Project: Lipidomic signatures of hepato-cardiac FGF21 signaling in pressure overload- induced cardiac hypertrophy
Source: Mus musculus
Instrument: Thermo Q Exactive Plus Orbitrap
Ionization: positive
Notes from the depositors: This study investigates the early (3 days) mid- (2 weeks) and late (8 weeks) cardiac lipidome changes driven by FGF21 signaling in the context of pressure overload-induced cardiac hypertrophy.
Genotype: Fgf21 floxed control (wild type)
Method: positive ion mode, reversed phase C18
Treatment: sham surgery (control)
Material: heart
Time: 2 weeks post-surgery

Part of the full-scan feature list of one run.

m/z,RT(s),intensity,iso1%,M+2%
783.636,754,9.1e4,50,-
172.189,755,1.6e5,-,-
814.597,757,1.4e5,48,-
195.123,758,1.4e5,-,-
605.551,758,8.0e4,-,-
833.674,758,7.1e4,-,-
768.552,759,8.6e5,45,10
790.534,759,2.4e5,49,-
665.512,759,1.4e5,47,-
660.557,760,2.2e5,44,-
872.654,760,8.4e4,-,-
195.123,762,1.3e5,-,-
846.637,762,1.9e5,57,-
284.206,765,8.2e4,-,-
213.190,768,7.1e4,-,-
227.206,768,7.9e4,-,-
211.193,769,2.0e5,-,-
225.209,773,2.4e5,-,-
239.225,773,1.0e5,-,-
667.527,775,1.1e5,43,-
614.548,776,2.4e5,40,-
636.604,776,1.6e5,41,-
679.671,777,1.1e5,39,-
641.512,777,7.7e4,-,-
592.567,778,1.2e6,37,7
796.586,778,7.2e5,49,-
574.556,778,5.9e5,42,-
898.728,778,2.4e5,65,-
650.620,778,1.8e5,39,-
818.568,778,1.5e5,44,-
693.687,778,1.2e5,44,-
833.606,778,1.2e5,-,-
880.613,778,7.6e4,-,-
856.681,779,4.8e5,63,20
870.697,779,2.9e5,70,22
869.677,779,2.7e5,57,17
855.661,779,1.9e5,60,-
195.123,779,1.6e5,-,-
1333.833,779,1.1e5,69,-
793.613,780,3.1e5,53,-
636.556,780,1.7e5,39,-
912.744,780,1.4e5,65,-
460.290,780,7.3e4,-,-
644.598,781,2.4e5,42,-
696.650,781,2.0e5,54,-
853.676,781,1.7e5,60,-
626.587,781,8.7e4,-,-
795.635,782,1.6e6,44,12
831.695,782,1.5e6,52,13
822.601,782,1.6e5,48,-
876.648,782,1.4e5,60,-
288.180,782,7.2e4,-,-
772.586,783,1.4e6,42,9
813.684,783,8.7e5,47,13
354.284,783,3.1e5,-,-
794.568,783,1.9e5,53,-
330.227,783,8.2e4,-,-
805.679,785,7.9e5,46,13
568.566,785,2.4e5,-,-
662.572,787,9.2e5,48,-
599.503,787,4.3e5,41,-
844.644,787,4.2e5,-,-
756.591,787,3.5e5,47,-
610.624,787,3.4e5,45,-
623.620,787,3.2e5,31,-
872.677,787,2.9e5,-,-
1204.776,787,2.2e5,77,-
1187.750,787,2.1e5,72,-
424.363,787,2.0e5,-,-
1209.732,787,1.8e5,-,-
540.447,787,1.4e5,-,-
185.983,787,1.2e5,-,-
1169.740,787,9.7e4,-,-
372.347,787,9.1e4,-,-
600.468,787,9.0e4,-,-
352.305,787,7.6e4,-,-
466.410,787,7.1e4,-,-
644.494,787,7.1e4,-,-
776.617,789,1.4e6,52,11
792.553,789,2.7e5,63,-
798.601,789,2.2e5,-,-
570.457,789,2.1e5,-,-
468.389,789,1.6e5,-,-
613.679,789,1.4e5,-,-
614.484,789,1.3e5,-,-
556.442,789,1.2e5,-,-
546.400,789,1.0e5,-,-
562.403,789,9.0e4,-,-
658.510,789,8.5e4,-,-
422.384,789,7.7e4,-,-
370.258,789,7.6e4,-,-
272.258,789,7.5e4,-,-
565.566,789,1.5e6,42,7
666.687,789,1.3e6,43,9
746.606,789,1.1e6,43,-
824.652,789,9.0e5,-,-
790.623,789,6.5e5,-,-
825.683,789,4.8e5,50,-
482.405,789,2.9e5,26,-
742.575,789,2.6e5,-,-
526.431,789,2.1e5,29,-
613.930,789,1.2e5,-,-
450.306,789,8.3e4,-,-
826.571,792,1.4e6,53,15
762.601,792,1.1e6,46,-
891.694,792,1.1e6,67,15
759.638,792,1.0e6,49,-
810.600,792,1.0e6,53,-
786.601,792,1.0e6,48,-
840.647,792,8.0e5,50,15
807.573,792,6.9e5,23,-
864.647,792,6.8e5,52,-
184.073,792,6.6e5,-,-
785.653,792,5.9e5,42,-
905.710,792,5.4e5,55,-
758.570,792,5.1e5,45,-
734.570,792,5.0e5,48,-
782.570,792,3.2e5,51,-
720.590,792,2.6e5,38,-
438.378,792,2.5e5,-,-
811.668,792,2.4e5,50,-
846.669,792,2.3e5,-,-
818.641,792,2.3e5,45,-
792.590,792,1.9e5,46,-
790.575,792,1.7e5,61,-
596.597,792,1.6e5,-,-
496.420,792,1.4e5,-,-
839.635,792,1.3e5,-,-
270.315,792,1.3e5,-,-
394.352,792,1.3e5,-,-
284.331,792,1.2e5,-,-
794.605,792,1.1e5,-,-
820.621,792,1.1e5,-,-
628.500,792,9.1e4,-,-
756.626,792,9.0e4,-,-
380.336,792,8.1e4,-,-
822.636,794,4.2e5,45,-
807.678,794,1.3e5,-,-
584.473,794,1.0e5,-,-
459.475,794,9.5e4,-,-
400.378,794,7.4e4,-,-
714.604,796,1.5e6,-,-
612.592,796,1.1e6,-,-
341.304,796,5.7e5,-,-
770.604,796,4.8e5,-,-
866.663,796,4.4e5,-,-
568.566,796,3.3e5,-,-
821.650,796,2.7e5,-,-
430.388,796,1.9e5,-,-
487.506,796,1.6e5,-,-
396.456,796,1.0e5,-,-
408.368,796,1.0e5,-,-
422.275,796,8.5e4,-,-
506.332,796,8.3e4,-,-
385.273,796,8.0e4,-,-
474.306,796,7.8e4,-,-
356.243,796,7.5e4,-,-
368.424,798,7.4e5,-,-
744.590,798,1.4e5,-,-
836.543,798,1.0e5,-,-
416.373,798,1.0e5,-,-
282.279,798,9.2e4,-,-
760.586,800,9.3e5,45,-
652.551,800,9.3e5,43,-
391.283,800,4.4e5,24,-
770.650,800,3.7e5,-,-
694.598,800,3.7e5,-,-
796.619,800,3.6e5,44,-
450.357,800,1.5e5,-,-
436.342,800,1.1e5,-,-
420.259,800,9.7e4,-,-
430.280,800,8.5e4,-,-
342.227,800,7.6e4,-,-
916.678,802,1.3e6,-,-
806.570,802,9.4e5,-,-
514.534,802,6.5e5,40,-
828.647,802,6.2e5,52,-
876.683,802,4.8e5,50,-
802.573,802,4.5e5,-,-
371.315,802,3.6e5,25,-
478.389,802,2.9e5,-,-
798.638,802,2.7e5,-,-
492.404,802,1.6e5,-,-
540.535,802,1.5e5,-,-
458.420,802,1.2e5,-,-
512.503,802,1.1e5,-,-
339.344,802,8.2e4,-,-
427.378,802,7.4e4,-,-
890.662,804,1.4e6,64,-
718.611,804,5.7e5,45,-
700.571,804,1.1e5,-,-
198.149,804,8.4e4,-,-
680.582,806,1.1e6,44,-
845.721,806,9.7e5,-,-
313.273,806,4.3e5,-,-
744.627,806,2.2e5,-,-
167.106,806,8.0e4,-,-
826.666,808,1.5e6,52,14
1363.924,808,7.0e5,-,-
819.693,808,6.6e5,-,-
825.623,808,3.0e5,58,-
604.602,808,2.5e5,34,-
899.730,808,2.1e5,-,-
858.705,808,2.1e5,-,-
610.577,808,8.3e4,-,-
182.190,808,8.2e4,-,-
172.152,808,7.8e4,-,-
842.662,810,1.7e6,51,16
808.622,810,1.1e6,34,-
874.700,810,1.0e6,-,-
339.289,810,9.3e5,-,-
424.487,810,8.2e5,30,-
838.628,810,7.0e5,52,-
839.698,810,5.5e5,-,-
542.566,810,2.5e5,38,-
812.615,810,1.7e5,-,-
601.519,810,1.6e5,-,-
856.681,810,1.1e5,-,-
1207.794,810,7.8e4,-,-
745.625,813,1.8e5,-,-
866.663,815,3.6e5,67,-
892.677,815,3.2e5,-,-
846.620,815,1.4e5,-,-
332.207,815,1.3e5,-,-
695.499,815,9.2e4,-,-
478.301,815,8.5e4,-,-
570.597,815,8.0e4,-,-
669.542,817,1.0e6,47,-
337.273,817,6.7e5,-,-
706.634,817,5.7e5,-,-
692.619,817,4.3e5,-,-
762.637,817,3.3e5,39,-
629.553,817,2.9e5,-,-
756.635,817,1.9e5,-,-
251.196,817,7.9e4,-,-
406.243,817,7.7e4,-,-
868.679,819,7.7e5,50,12
638.608,819,1.9e5,42,-
170.096,819,8.2e4,-,-
664.635,821,1.4e6,-,-
679.671,821,1.4e6,-,-
811.666,821,4.5e5,42,-
611.628,821,8.9e4,-,-
714.588,821,7.3e4,-,-
909.708,823,5.5e5,68,-
904.679,823,2.3e5,52,-
827.699,824,1.4e6,49,-
628.551,824,4.6e5,-,-
670.599,824,2.4e5,-,-
690.604,824,1.8e5,-,-
274.164,824,9.1e4,-,-
352.232,824,8.3e4,-,-
666.464,824,7.3e4,-,-
902.699,825,5.4e5,62,-
826.632,825,1.1e5,-,-
840.645,825,1.0e5,-,-
833.710,826,1.1e6,53,-
858.637,826,6.4e5,58,-
696.614,826,4.9e5,44,-
721.507,826,4.0e5,43,-
804.649,826,2.6e5,52,-
682.599,826,2.6e5,-,-
1026.752,826,1.6e5,-,-
724.646,826,1.3e5,-,-
881.623,826,9.8e4,-,-
680.703,828,1.2e6,47,10
593.598,828,1.1e6,37,-
654.567,828,9.3e5,45,-
832.622,828,7.9e5,52,-
694.719,828,6.5e5,46,-
808.622,828,5.9e5,-,-
830.663,828,5.2e5,49,-
876.684,828,3.1e5,55,-
651.651,828,2.2e5,-,-
738.661,828,1.7e5,-,-
707.491,828,1.7e5,-,-
908.644,828,1.2e5,-,-
522.597,828,1.0e5,-,-
724.534,830,1.6e5,-,-
708.512,830,1.0e6,47,13
666.640,830,9.6e5,44,-
736.543,830,4.3e5,48,-
793.613,830,1.4e5,-,-
770.651,830,9.0e4,-,-
213.190,830,8.9e4,-,-
722.527,831,1.4e6,-,-
694.496,831,2.0e5,-,-
742.620,831,1.1e5,-,-
685.436,831,9.0e4,-,-
764.676,833,1.9e6,-,-
640.624,833,8.7e5,43,-
652.636,833,7.0e5,-,-
778.554,833,1.4e5,58,-
740.640,833,1.1e5,-,-
327.008,833,7.4e4,-,-
758.606,835,1.9e6,42,-
748.646,835,1.5e6,-,-
732.591,835,1.4e6,41,-
832.240,835,1.1e6,-,-
798.682,835,7.5e5,-,-
596.598,835,7.1e5,40,-
680.480,835,5.1e5,45,-
810.637,835,4.1e5,-,-
798.635,835,2.6e5,38,-
152.070,835,1.4e5,-,-
728.604,835,7.4e4,-,-
732.614,837,9.9e5,43,14
760.643,837,2.9e5,-,-
852.685,837,2.3e5,57,-
878.700,837,2.0e5,45,-
492.316,837,7.5e4,-,-
272.185,837,7.4e4,-,-
721.718,839,1.5e6,50,-
624.640,839,1.2e6,41,10
735.734,839,1.2e6,48,-
656.595,839,1.1e6,-,-
692.666,839,1.1e6,47,-
723.531,839,7.1e5,-,-
638.656,839,6.8e5,43,-
537.535,839,6.5e5,-,-
678.651,839,6.0e5,-,-
918.694,839,5.1e5,54,-
778.590,839,3.3e5,58,88
856.679,839,3.3e5,50,-
676.672,839,1.8e5,53,-
551.632,839,1.8e5,-,-
760.622,841,1.5e6,45,11
804.703,841,7.5e5,23,-
841.715,841,6.4e5,54,-
624.629,841,2.1e5,40,-
782.604,841,1.9e5,-,-
354.279,841,1.8e5,-,-
756.614,841,3.0e5,-,-
596.609,841,2.3e5,42,-
1102.784,841,2.1e5,-,-
582.593,841,1.2e5,-,-
789.675,841,9.2e4,-,-
573.440,841,8.0e4,-,-
666.603,843,1.2e6,45,-
785.620,843,1.2e6,-,-
828.684,843,1.1e6,52,15
184.073,843,8.5e5,-,-
640.588,843,8.4e5,-,-
800.656,843,4.4e5,-,-
854.700,843,3.0e5,67,-
339.289,843,2.2e5,-,-
1002.752,843,1.1e5,-,-
844.678,844,1.2e6,52,13
818.664,844,7.6e5,57,-
538.539,844,2.4e5,-,-
716.640,844,1.8e5,-,-
784.623,844,1.6e5,-,-
854.659,844,1.3e5,-,-
866.661,844,8.7e4,-,-
694.598,846,6.2e5,-,-
736.645,846,2.8e5,-,-
473.265,846,1.6e5,37,-
922.660,846,1.5e5,46,-
589.567,846,1.3e5,45,-
749.750,847,1.8e6,59,-
706.682,847,1.7e6,50,-
670.611,847,1.6e6,48,-
692.667,847,8.7e5,-,-
707.703,847,7.9e5,-,-
550.628,847,4.3e5,-,-
773.653,847,2.2e5,-,-
1078.781,847,1.2e5,-,-
874.653,847,9.3e4,-,-
337.273,847,7.1e4,-,-
692.619,849,6.5e5,-,-
894.695,849,3.8e5,59,-
654.639,849,3.7e5,-,-
180.138,849,1.5e5,-,-
318.315,849,1.3e5,-,-
334.221,849,1.2e5,-,-
298.346,849,7.5e4,-,-
666.651,850,1.9e6,-,-
1054.783,850,3.8e5,56,-
651.535,850,2.5e5,50,-
306.279,850,2.0e5,-,-
1141.889,850,1.8e5,82,-
1076.765,850,1.7e5,-,-
1071.810,850,1.7e5,-,-
372.274,850,1.2e5,-,-
348.326,850,9.9e4,-,-
728.604,850,9.1e4,-,-
330.227,850,9.0e4,-,-
584.474,850,7.2e4,-,-
812.698,852,1.3e6,-,-
802.633,852,2.3e5,-,-
1113.858,852,1.4e5,69,-
1155.905,852,1.4e5,-,-
816.650,852,1.2e5,-,-
928.762,852,9.3e4,-,-
852.648,853,4.3e5,62,-
896.711,853,1.0e5,74,-
870.695,853,1.1e6,55,15
892.677,853,9.9e4,-,-
735.735,855,1.6e6,50,-
670.612,855,1.4e6,-,-
